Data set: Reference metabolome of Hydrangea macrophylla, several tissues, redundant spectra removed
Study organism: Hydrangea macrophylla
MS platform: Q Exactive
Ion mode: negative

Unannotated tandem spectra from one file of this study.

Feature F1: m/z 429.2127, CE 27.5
59.0125 100
71.0125 8
89.0231 10
119.0339 4

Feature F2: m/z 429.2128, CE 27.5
59.0125 100
71.0125 19
89.0231 33
99.0438 4
101.0231 9
113.0233 8
119.0338 11
134.0362 4
179.0553 6
191.0551 7

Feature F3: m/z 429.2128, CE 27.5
59.0125 100
71.0125 6
89.0232 8
101.0231 3
134.0364 3
191.0553 8

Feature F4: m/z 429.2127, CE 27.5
59.0125 100
71.0125 18
89.0231 28
101.0231 9
113.0233 8
119.0339 10
134.0362 4
179.0552 5

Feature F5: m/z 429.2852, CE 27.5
59.0125 100
89.0232 4
295.2267 6
347.1848 4

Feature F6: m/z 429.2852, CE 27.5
59.0125 100
89.0232 4
295.2267 6
347.1848 4

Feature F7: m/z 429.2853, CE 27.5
59.0125 100
61.9869 8
71.0125 3
89.0230 5
96.9587 6
295.2277 10
331.1883 4

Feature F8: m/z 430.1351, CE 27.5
59.0125 85
68.9969 25
69.0333 28
71.0125 52
89.0232 47
101.0232 100
113.0236 20
119.0342 20
123.0444 38
155.0341 59

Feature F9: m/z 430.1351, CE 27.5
59.0125 100
71.0125 86
85.0281 30
89.0231 60
95.0126 22
101.0232 90
113.0230 26
123.0443 34
155.0341 45
161.0446 21

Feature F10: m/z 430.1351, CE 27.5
59.0125 46
71.0125 28
89.0231 33
101.0232 18
109.0283 19
136.0394 46
160.0760 21
188.0710 15
206.0816 16
430.1349 100

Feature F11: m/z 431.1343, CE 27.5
59.0125 44
85.0282 10
87.0075 11
93.0333 37
173.0446 27
191.0553 100
213.0915 8
231.1020 10
257.0816 33
431.1347 20

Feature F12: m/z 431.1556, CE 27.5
59.0125 100
71.0126 6
108.0205 8
135.0439 5
138.0187 61
179.0341 5
194.0578 4
195.0656 20
209.0813 15
431.1544 25

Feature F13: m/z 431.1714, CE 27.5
96.9588 100

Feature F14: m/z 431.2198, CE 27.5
59.0125 5
78.9577 71
96.9684 6
152.9948 100
431.2194 10

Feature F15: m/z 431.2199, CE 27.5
59.0125 3
78.9577 50
96.9684 6
152.9948 100
171.0054 4
431.2201 5

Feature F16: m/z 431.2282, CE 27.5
59.0125 100
71.0125 17
73.0281 3
85.0282 7
89.0231 13
101.0232 12
113.0232 8
119.0337 4
161.0441 4
431.2278 30

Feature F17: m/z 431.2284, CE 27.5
59.0125 100
71.0125 6
89.0232 4
101.0233 5
113.0233 3

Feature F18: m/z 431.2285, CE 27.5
59.0125 100
71.0125 7
85.0282 4
89.0231 8
93.0334 8
101.0232 4
173.0446 7
191.0553 20
257.0813 7

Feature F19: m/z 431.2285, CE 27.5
59.0125 100
71.0125 7
85.0282 4
89.0231 8
93.0333 7
173.0448 6
191.0553 20
257.0817 6

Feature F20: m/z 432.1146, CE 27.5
59.0125 3
108.0204 10
138.0186 100

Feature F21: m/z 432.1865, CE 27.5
59.0125 100
60.0158 11
61.0168 8
61.9870 37
71.0125 23
85.0282 9
89.0231 14
101.0231 13
113.0234 8
372.2098 9

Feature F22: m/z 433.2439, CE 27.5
59.0125 100
71.0125 16
73.0282 5
85.0281 5
89.0231 10
101.0232 12
113.0232 6
161.0446 5
373.2228 9
433.2412 14

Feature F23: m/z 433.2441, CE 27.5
59.0125 100
71.0125 75
73.0281 11
85.0282 23
89.0231 63
101.0231 49
113.0232 30
119.0338 24
161.0445 21
179.0555 10

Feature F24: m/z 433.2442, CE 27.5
59.0125 100
71.0125 92
73.0281 17
85.0282 24
89.0231 73
101.0232 54
113.0232 35
119.0338 29
161.0446 26
433.2451 43

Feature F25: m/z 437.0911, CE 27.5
79.9560 43
96.9589 7
121.0284 4
136.0155 66
151.0391 100
152.0425 3
191.0553 7
342.1101 6
357.1342 14
437.0908 99

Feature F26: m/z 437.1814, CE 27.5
55.0175 4
69.0332 100
97.0283 18
99.0075 25
141.0182 8
185.0083 57
437.1818 8

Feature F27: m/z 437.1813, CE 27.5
59.0125 18
69.0332 42
71.0124 11
95.0125 8
97.0282 62
99.0439 9
141.0182 100
185.0084 16
251.1648 61
437.1816 23

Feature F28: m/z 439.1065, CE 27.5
79.9560 44
96.9589 11
159.0442 6
160.0521 23
161.0598 6
175.0755 22
177.0548 6
178.0627 7
329.1392 37
439.1063 100

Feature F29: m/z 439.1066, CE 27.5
79.9560 8
96.9588 100
439.1060 37

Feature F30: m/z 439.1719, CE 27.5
59.0125 100
70.0419 4
71.0126 6
101.0232 6
145.0397 56
161.0442 4
379.1491 6

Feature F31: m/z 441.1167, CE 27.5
59.0124 17
68.9968 20
71.0125 15
96.9587 24
98.9545 36
99.0073 14
101.0231 16
118.9797 100
149.0231 13
209.0444 19

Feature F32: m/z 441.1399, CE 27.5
119.0491 93
120.0523 3
163.0392 100
164.0424 3
325.0923 11
441.1389 22

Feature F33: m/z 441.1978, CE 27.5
59.0125 90
71.0125 45
85.0281 31
101.0232 59
113.0232 20
119.0492 25
161.0448 19
163.0392 31
235.1180 94
381.1761 100

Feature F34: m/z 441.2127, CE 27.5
59.0125 33
71.0125 43
72.9918 15
115.0025 28
125.0961 16
133.0132 27
201.1125 41
213.1125 32
307.1911 33
325.2017 100

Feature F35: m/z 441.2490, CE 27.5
59.0125 100
71.0125 5
191.0555 3

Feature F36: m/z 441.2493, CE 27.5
59.0125 100
171.1013 5
307.1902 4

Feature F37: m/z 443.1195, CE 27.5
59.0125 41
69.0332 40
71.0125 22
87.0074 9
89.0231 26
95.0490 30
101.0231 14
113.0232 13
139.0392 23
443.1188 100

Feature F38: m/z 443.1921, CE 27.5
59.0125 29
71.0125 21
85.0283 8
89.0232 19
96.9592 5
101.0232 20
113.0231 9
119.0338 9
167.0339 4
443.1918 100

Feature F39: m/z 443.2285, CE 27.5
71.0125 35
72.9918 12
113.0960 10
115.0025 22
133.0131 24
201.1124 41
213.1125 25
309.2068 11
327.2173 100
328.2204 9

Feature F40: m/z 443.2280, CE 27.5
71.0125 26
72.9918 9
85.0282 8
115.0025 9
171.1017 20
211.1330 12
229.1436 8
327.2173 100
328.2203 7
443.2268 5

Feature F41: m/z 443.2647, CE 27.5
59.0125 100
309.2072 4

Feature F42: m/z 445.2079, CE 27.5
59.0125 11
71.0125 5
89.0231 5
101.0231 5
209.1175 100
210.1210 5
253.0925 11

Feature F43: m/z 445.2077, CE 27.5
59.0125 100
71.0125 50
85.0281 6
89.0231 88
101.0233 26
113.0233 23
119.0336 22
143.0345 8
161.0441 7
179.0554 31

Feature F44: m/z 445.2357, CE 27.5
59.0125 3
78.9578 5
110.9841 4
185.0211 4
277.2170 100
278.2208 7
445.2359 6

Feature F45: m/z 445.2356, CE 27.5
59.0125 9
78.9577 18
110.9841 13
167.0105 16
185.0213 4
277.2170 100
278.2204 7
445.2359 16

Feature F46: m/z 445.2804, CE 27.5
59.0125 100
71.0125 4
89.0231 4
96.9588 11
311.2227 9

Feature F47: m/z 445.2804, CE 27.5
59.0125 100
71.0126 4
89.0232 3
96.9589 18
311.2227 11

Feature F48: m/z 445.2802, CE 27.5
59.0125 100
71.0125 4
89.0230 4
96.9588 19
311.2227 14

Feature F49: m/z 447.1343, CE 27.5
59.0124 5
62.9628 2
78.9577 46
96.9684 3
148.9999 21
158.9243 2
179.0105 3
205.1588 2
431.1027 3
447.1338 100

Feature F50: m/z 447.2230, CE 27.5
59.0125 100
71.0125 13
73.0281 5
85.0282 4
89.0231 13
101.0232 14
113.0232 5
119.0339 4
155.0340 4
191.0554 10

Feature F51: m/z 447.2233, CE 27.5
59.0125 100
71.0125 10
89.0231 14
101.0231 6
113.0235 4
119.0338 6
179.0552 5
191.0550 6
447.2225 4

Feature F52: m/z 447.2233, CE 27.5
59.0125 100
71.0125 12
73.0284 4
85.0280 4
89.0231 8
101.0231 11
113.0232 6
161.0445 10
387.2017 9
447.2255 3

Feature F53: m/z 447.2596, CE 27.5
59.0125 83
71.0125 23
85.0282 10
89.0231 20
101.0231 22
113.0232 9
119.0337 8
155.0339 12
191.0552 19
447.2597 100

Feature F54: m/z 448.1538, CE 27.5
59.0125 100
60.0159 12
71.0125 17
89.0232 31
101.0232 17
113.0235 7
119.0339 11
123.0441 9
155.0339 11
191.0552 12

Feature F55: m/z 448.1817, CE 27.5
59.0125 77
60.0159 9
61.9870 100
71.0125 15
89.0232 17
101.0232 11
119.0338 5
187.0754 5
191.0553 18
275.0923 12

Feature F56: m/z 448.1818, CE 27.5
59.0125 29
60.0158 5
61.9870 100
71.0125 6
89.0232 5
138.0183 6
146.0448 5
275.0925 7
388.1958 3

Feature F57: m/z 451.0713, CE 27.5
59.0125 6
79.9560 4
87.0074 3
93.0333 13
96.9588 100
173.0446 9
191.0552 5
451.0698 26

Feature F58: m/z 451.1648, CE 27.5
59.0125 4
174.9915 4
220.1462 14
221.1534 8
236.1050 4
334.0732 100
335.0772 8
337.1333 6
351.1117 5
391.1441 16

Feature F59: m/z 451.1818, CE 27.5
59.0125 100
71.0126 27
89.0232 40
101.0230 19
113.0231 14
119.0339 14
179.0548 10
179.0702 13
211.0966 16
391.1604 40

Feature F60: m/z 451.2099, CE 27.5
59.0124 36
69.8817 49
96.9591 54
116.9274 100
116.9714 23
117.0184 14
152.9943 20
199.0984 18
269.0765 13
369.1797 21

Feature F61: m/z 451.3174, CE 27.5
59.0125 100
78.9577 4
81.0334 4
83.0489 15
96.9590 3
391.2962 43

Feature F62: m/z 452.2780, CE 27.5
78.9577 100
96.9684 8
152.9948 17
171.0055 20
452.2779 54

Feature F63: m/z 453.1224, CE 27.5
59.0125 13
69.0332 12
71.0125 10
79.9560 65
89.0231 8
95.9510 17
96.9588 100
185.0082 7
191.0554 9
453.1219 97

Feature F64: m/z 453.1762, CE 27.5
55.0175 5
69.0332 100
97.0282 18
99.0075 23
141.0183 12
185.0083 64
453.1767 15

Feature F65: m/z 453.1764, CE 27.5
69.0332 100
96.9588 20
97.0282 23
98.9547 21
99.0075 27
141.0181 17
185.0082 68
191.0550 11
275.0919 6
453.1808 12

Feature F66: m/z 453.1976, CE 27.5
59.0125 100
71.0125 34
73.0282 17
89.0231 40
101.0232 48
103.0388 16
119.0339 16
163.0602 61
205.0711 18
393.1761 33

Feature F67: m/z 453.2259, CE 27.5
59.0125 14
69.0332 100
71.0125 10
93.0332 9
97.0282 19
99.0075 27
177.0395 16
185.0082 62
191.0555 11
453.2285 24

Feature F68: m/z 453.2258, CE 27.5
55.0176 6
59.0125 6
69.0332 100
97.0283 21
99.0076 24
141.0181 12
177.0397 6
185.0082 79
191.0550 7
453.2311 15

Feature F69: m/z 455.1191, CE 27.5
59.0125 14
71.0125 25
96.9919 11
101.0231 9
119.0491 100
129.0182 46
163.0391 94
191.0553 11
249.1340 10
395.1912 12

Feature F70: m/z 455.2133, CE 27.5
59.0125 60
71.0125 29
73.0282 17
85.0282 18
96.9589 15
101.0232 40
119.0491 19
163.0391 19
249.1340 71
395.1920 100

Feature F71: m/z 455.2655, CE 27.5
63.9610 11
95.0125 15
107.0490 16
119.0492 20
135.0441 100
137.0597 31
147.0442 17
212.0143 17
294.1655 28
326.1555 81

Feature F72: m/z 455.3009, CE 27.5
153.1273 12
163.1119 9
165.0912 7
165.1277 12
181.1225 100
199.1333 42
215.1281 10
227.2007 18
363.2543 24
455.3040 8

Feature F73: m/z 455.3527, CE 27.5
455.3526 100

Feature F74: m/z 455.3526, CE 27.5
407.3314 1
455.3526 100

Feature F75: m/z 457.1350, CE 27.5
59.0125 24
68.9968 35
71.0125 17
89.0231 17
101.0232 100
113.0231 8
119.0338 7
251.0923 14
295.0824 10
457.1339 50

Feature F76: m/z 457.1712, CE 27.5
59.0125 89
71.0125 56
89.0231 65
101.0232 39
113.0233 25
119.0339 40
123.0803 17
161.0236 19
277.1079 29
457.1721 100

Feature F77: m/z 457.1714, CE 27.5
59.0125 87
71.0125 50
85.0283 11
89.0231 45
101.0232 30
113.0233 17
119.0338 22
189.1277 12
277.1075 9
457.1716 100

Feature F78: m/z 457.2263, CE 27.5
63.9611 6
72.9918 7
73.9819 7
74.9897 17
87.0075 25
135.9825 6
191.0552 11
305.2117 10
351.1997 9
457.2263 100

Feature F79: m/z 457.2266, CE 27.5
73.9819 10
74.9897 18
87.0075 24
99.0804 7
123.0440 12
127.0755 7
191.0554 18
305.2120 11
351.1994 9
457.2262 100

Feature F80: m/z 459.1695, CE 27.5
58.9947 19
59.0125 16
71.0125 11
87.0075 13
89.0231 21
102.9847 100
175.0393 13
191.0553 7
253.0384 69
297.0761 10

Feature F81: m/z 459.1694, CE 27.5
58.9948 20
59.0125 16
71.0126 11
87.0075 11
89.0231 24
102.9847 100
175.0390 13
191.0557 8
253.0382 80
297.0766 14

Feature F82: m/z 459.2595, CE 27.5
59.0125 100
71.0125 5
101.0232 4

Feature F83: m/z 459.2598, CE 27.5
59.0125 100
71.0125 8
85.0283 3
89.0231 4
101.0232 5
113.0232 4
399.2390 4
417.2491 7

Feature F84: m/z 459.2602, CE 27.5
59.0125 100
71.0125 8
85.0282 4
101.0231 4
113.0232 7
191.0552 5
399.2385 6

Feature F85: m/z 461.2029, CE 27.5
59.0125 28
71.0126 14
89.0230 9
101.0233 10
109.0647 33
163.1119 18
207.1020 100
225.1127 60
253.0929 19
461.1989 38

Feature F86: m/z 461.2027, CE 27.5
59.0125 17
71.0124 8
97.0284 7
101.0232 7
109.0647 40
163.1119 24
207.1019 100
225.1126 59
253.0924 20
461.2019 42

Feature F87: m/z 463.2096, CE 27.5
78.9577 100
96.9684 7
152.9948 43
171.0054 26
191.0551 4
209.1178 4
463.2098 43

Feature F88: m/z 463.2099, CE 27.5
78.9577 100
96.9683 6
152.9948 30
171.0055 40
209.1178 4
463.2099 31

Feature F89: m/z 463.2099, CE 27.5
78.9577 100
96.9684 8
152.9949 41
171.0055 26
463.2100 39

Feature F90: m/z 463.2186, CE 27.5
59.0125 5
71.0125 4
83.0490 6
101.0232 4
163.1119 5
209.1177 100
210.1206 3
227.1283 15
253.0926 11

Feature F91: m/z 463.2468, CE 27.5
59.0125 7
78.9577 11
96.9590 7
110.9843 6
195.1384 16
209.1178 8
277.2171 15
295.2278 100
296.2308 6
463.2458 22

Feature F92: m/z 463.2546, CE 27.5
59.0125 88
71.0125 76
89.0231 49
101.0232 54
113.0233 28
161.0445 43
183.1383 48
191.0555 27
209.1180 74
417.2489 100

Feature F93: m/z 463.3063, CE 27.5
59.0124 8
70.0305 8
107.0854 5
139.1117 7
171.1017 76
291.1964 62
309.2068 100
310.2105 7
445.2953 6
463.3069 7

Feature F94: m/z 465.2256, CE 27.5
78.9577 100
96.9589 12
96.9683 7
152.9948 46
171.0055 29
173.0451 4
191.0552 21
233.0816 4
373.1771 4
465.2253 57

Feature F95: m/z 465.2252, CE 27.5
78.9577 100
96.9589 9
96.9683 6
152.9948 50
171.0054 25
191.0553 16
373.1774 3
465.2251 49

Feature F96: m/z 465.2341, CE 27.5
59.0125 100
71.0125 25
89.0232 34
99.0439 15
119.0338 16
145.0497 50
149.0963 18
167.1069 42
179.0551 13
191.0553 13

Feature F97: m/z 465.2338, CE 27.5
59.0125 100
70.9167 4
71.0125 10
89.0231 11
101.0232 9
113.0235 4
119.0339 6
149.0962 4
167.1065 5
405.2122 5

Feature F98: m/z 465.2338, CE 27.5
59.0125 100
71.0125 30
89.0232 43
101.0232 34
119.0338 19
149.0962 23
167.1069 37
179.0556 14
243.0877 25
405.2130 52

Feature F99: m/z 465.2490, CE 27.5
73.0282 8
83.0489 13
93.0333 40
109.0283 16
111.0440 62
137.0234 8
155.0339 13
173.0446 32
291.1961 12
309.2069 100

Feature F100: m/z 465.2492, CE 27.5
83.0490 15
93.0334 41
109.0283 22
111.0440 54
155.0341 14
173.0446 28
291.1965 100
309.2069 94
385.2387 14
429.2277 12
